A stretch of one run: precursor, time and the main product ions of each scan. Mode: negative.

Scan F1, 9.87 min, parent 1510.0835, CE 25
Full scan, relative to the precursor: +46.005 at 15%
other peaks, below 20%: 97.4764,281.2801,282.2520,478.2949,480.3054,743.5375,766.5392 | main peaks, above 20% of base peak: 281.2486,283.2638,303.2332,742.5381

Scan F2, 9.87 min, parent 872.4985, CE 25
other peaks, below 20%: 96.9464,297.9992,402.9184,411.2058,428.3391,445.1677 | main peaks, above 20% of base peak: 112.9844,281.2476,562.2487,872.4960

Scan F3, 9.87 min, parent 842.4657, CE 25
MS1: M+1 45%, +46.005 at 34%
other peaks, below 20%: 312.8424 | main peaks, above 20% of base peak: 78.9571,141.9590,196.8946,281.2492,580.2438,782.4203,842.4643

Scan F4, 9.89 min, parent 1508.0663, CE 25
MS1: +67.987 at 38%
other peaks, below 20%: 97.4779 | main peaks, above 20% of base peak: 281.2485,742.5397

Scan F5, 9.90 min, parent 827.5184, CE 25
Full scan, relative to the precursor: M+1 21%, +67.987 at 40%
other peaks, below 20%: 138.8919,282.2511,384.8224,500.3828,650.4427,742.5431 | main peaks, above 20% of base peak: 281.2487,827.5127

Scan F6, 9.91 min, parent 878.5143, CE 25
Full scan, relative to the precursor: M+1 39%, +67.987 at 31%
other peaks, below 20%: 112.9840,478.2933,810.5301 | main peaks, above 20% of base peak: 281.2487,742.5396

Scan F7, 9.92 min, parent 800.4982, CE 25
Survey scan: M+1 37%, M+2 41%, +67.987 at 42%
other peaks, below 20%: 742.5402 | main peaks, above 20% of base peak: 281.2485,800.4977

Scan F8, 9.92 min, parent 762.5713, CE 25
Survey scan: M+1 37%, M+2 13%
other peaks, below 20%: 253.2166,464.3127 | main peaks, above 20% of base peak: 255.2329,329.2491,702.5457

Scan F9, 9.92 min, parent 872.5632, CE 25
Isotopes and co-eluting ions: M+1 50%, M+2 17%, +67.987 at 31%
other peaks, below 20%: 281.2484,298.0022,411.2067,499.5984 | main peaks, above 20% of base peak: 112.9844,562.2482

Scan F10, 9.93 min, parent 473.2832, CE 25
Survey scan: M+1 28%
other peaks, below 20%: 97.9952,181.0172,230.0750 | main peaks, above 20% of base peak: 473.2824

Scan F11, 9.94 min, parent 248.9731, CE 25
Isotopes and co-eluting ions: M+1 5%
other peaks, below 20%: 112.9843 | main peaks, above 20% of base peak: 248.9731

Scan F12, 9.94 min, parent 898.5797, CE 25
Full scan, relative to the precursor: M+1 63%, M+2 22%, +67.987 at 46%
main peaks, above 20% of base peak: 112.9844

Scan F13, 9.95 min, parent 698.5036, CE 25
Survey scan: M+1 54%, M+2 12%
other peaks, below 20%: 110.9094,279.2340 | main peaks, above 20% of base peak: 100.9322,115.9196,158.9748

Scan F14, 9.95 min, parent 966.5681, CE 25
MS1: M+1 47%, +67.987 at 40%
other peaks, below 20%: 110.8850,180.9725,243.2295,320.9896,399.4683,437.2187,492.4347,607.3063,777.8302 | main peaks, above 20% of base peak: 112.9844

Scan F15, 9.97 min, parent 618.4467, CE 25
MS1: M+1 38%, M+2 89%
other peaks, below 20%: 130.9286,224.0235,440.8823 | main peaks, above 20% of base peak: 78.9174

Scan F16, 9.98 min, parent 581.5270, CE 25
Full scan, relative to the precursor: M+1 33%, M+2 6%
main peaks, above 20% of base peak: 75.0868,127.8582,332.1042,337.8188,437.3238,449.9779

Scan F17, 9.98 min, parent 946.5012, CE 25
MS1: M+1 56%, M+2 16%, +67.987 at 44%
other peaks, below 20%: 102.9551,104.9294,279.2321,361.8226,441.3938,489.9078,653.0895 | main peaks, above 20% of base peak: 112.9842,281.2487,742.5394,810.5227

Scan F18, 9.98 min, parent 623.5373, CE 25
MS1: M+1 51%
other peaks, below 20%: 127.1177,133.9675,164.0976,497.5316,580.3691 | main peaks, above 20% of base peak: 84.0076,538.5198,580.4511,580.5292

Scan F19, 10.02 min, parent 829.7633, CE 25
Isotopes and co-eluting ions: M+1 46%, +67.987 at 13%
other peaks, below 20%: 122.0634,151.9983,152.9948,769.6121,781.5430 | main peaks, above 20% of base peak: 281.2490,632.6472,677.7078,689.7068,701.7062

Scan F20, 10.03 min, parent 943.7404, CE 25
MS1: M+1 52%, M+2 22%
other peaks, below 20%: 355.3567,589.2213,769.8352,834.0251 | main peaks, above 20% of base peak: 100.9321,115.9194,158.9747

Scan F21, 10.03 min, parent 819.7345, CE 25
other peaks, below 20%: 168.0424,241.2167,267.2326,268.2370,270.2522,283.2642,284.2683,331.2654,332.2674,495.3269,758.5709,759.4363 | main peaks, above 20% of base peak: 255.2327,256.2362,269.2486,281.2485,282.2522,295.2642,296.2675,759.5745

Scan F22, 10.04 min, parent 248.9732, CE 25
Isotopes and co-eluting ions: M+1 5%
other peaks, below 20%: 112.9844 | main peaks, above 20% of base peak: 248.9732

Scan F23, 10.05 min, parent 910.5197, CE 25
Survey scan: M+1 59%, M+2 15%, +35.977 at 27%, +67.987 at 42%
other peaks, below 20%: 86.0621,112.9840,229.1950,446.3016,555.2128,842.5322 | main peaks, above 20% of base peak: 283.2431,327.2331,464.3154,774.5446

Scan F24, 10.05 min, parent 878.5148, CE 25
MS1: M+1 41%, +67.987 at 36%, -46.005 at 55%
other peaks, below 20%: 104.9528,112.9845,147.0209,402.8962,478.2924,480.3122,612.0972 | main peaks, above 20% of base peak: 279.2330,281.2486,283.2653,742.5391,810.5225

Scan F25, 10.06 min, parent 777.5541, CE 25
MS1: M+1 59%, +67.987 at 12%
other peaks, below 20%: 113.0789,149.9606,209.0278,246.0983,283.2677,318.7393,322.0634,451.7520,464.3176,664.4432 | main peaks, above 20% of base peak: 283.2410,284.2473,327.2338,328.2366,329.2393,331.2638,332.2683,465.3167,466.3212,678.7073,690.7049,717.5856,777.5567

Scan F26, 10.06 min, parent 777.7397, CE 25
other peaks, below 20%: 221.8927,285.2493,465.3202 | main peaks, above 20% of base peak: 284.2467,327.2335,328.2361,329.2401,330.2437,331.2658,332.2674,464.3118,466.3220,678.7075,690.7072,717.5841

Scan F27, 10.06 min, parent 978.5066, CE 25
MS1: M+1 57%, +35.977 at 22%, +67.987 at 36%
other peaks, below 20%: 135.8385,135.8504,135.9694,151.1807,489.3591,496.8888,580.4855,842.5270 | main peaks, above 20% of base peak: 112.9838,283.2424,327.2322,464.3149,580.4006,774.5461

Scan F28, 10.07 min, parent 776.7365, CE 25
other peaks, below 20%: 78.9571,140.0112,196.0383,229.1965,230.1996,253.2165,255.2334,267.2316,281.2493,285.2513,446.3022,447.3086,448.3059,462.2993,716.5406 | main peaks, above 20% of base peak: 283.2429,284.2464,327.2330,328.2361,329.2396,331.2642,464.3146,465.3188,466.3200,677.7083,689.7048

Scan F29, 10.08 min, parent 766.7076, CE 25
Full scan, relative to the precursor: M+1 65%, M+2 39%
other peaks, below 20%: 256.2367,257.2393,259.2439,480.3119,706.5693 | main peaks, above 20% of base peak: 255.2326,283.2643,303.2331

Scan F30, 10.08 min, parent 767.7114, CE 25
other peaks, below 20%: 120.9162,156.0533,256.2365 | main peaks, above 20% of base peak: 283.2644,284.2676,303.2329,304.2364

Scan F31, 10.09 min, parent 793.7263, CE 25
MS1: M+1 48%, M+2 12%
main peaks, above 20% of base peak: 241.2178,255.2328,256.2364,269.2486,270.2530,283.2631,305.2487,306.2525,329.2494,330.2515,376.0371,725.5332,733.5602

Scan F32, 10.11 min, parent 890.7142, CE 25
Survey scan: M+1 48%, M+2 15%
other peaks, below 20%: 102.9550,216.8215,412.4990 | main peaks, above 20% of base peak: 100.9322,115.9194,158.9746

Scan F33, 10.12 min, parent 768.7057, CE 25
other peaks, below 20%: 140.0110,196.0370,230.1558,305.2460,333.2805 | main peaks, above 20% of base peak: 279.2334,281.2486,307.2642,309.2794

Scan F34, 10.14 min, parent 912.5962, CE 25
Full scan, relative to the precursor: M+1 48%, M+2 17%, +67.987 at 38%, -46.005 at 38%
other peaks, below 20%: 281.2469,324.1732,327.2332,357.2796,587.3817,776.5537,901.9109 | main peaks, above 20% of base peak: 112.9844

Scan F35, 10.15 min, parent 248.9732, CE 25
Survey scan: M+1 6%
other peaks, below 20%: 112.9844 | main peaks, above 20% of base peak: 248.9731

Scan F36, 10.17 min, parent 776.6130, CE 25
other peaks, below 20%: 327.2335,331.2649,418.2738,436.2835 | main peaks, above 20% of base peak: 357.2801

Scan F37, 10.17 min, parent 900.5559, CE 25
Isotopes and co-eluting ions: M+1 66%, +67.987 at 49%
other peaks, below 20%: 102.9549,580.4099 | main peaks, above 20% of base peak: 112.9844

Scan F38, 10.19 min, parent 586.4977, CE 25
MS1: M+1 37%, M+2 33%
main peaks, above 20% of base peak: 145.0144,294.2114,431.7731,516.6168,537.1937

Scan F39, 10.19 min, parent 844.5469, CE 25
other peaks, below 20%: 267.2326,309.2819,436.2819 | main peaks, above 20% of base peak: 281.2486,295.2643,357.2801,776.5580,784.5861

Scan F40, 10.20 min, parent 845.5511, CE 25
other peaks, below 20%: 112.9836,168.0415,267.2322,281.2200,327.2324,328.2363,447.7877,448.8919,521.3391,580.3885 | main peaks, above 20% of base peak: 281.2488,282.2516,295.2641,296.2675,357.2797,358.2831,777.5627,785.5903

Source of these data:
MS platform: Thermo Q Exactive Orbitrap
Preparation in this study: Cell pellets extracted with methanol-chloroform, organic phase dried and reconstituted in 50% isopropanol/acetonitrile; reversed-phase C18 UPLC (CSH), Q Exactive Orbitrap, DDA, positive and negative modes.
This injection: method: negative ion mode; run type: pooled QC; material: Renal cancer cells (RCC4); sample source: Renal cancer cells (RCC4) Factor Value[Ion
Project: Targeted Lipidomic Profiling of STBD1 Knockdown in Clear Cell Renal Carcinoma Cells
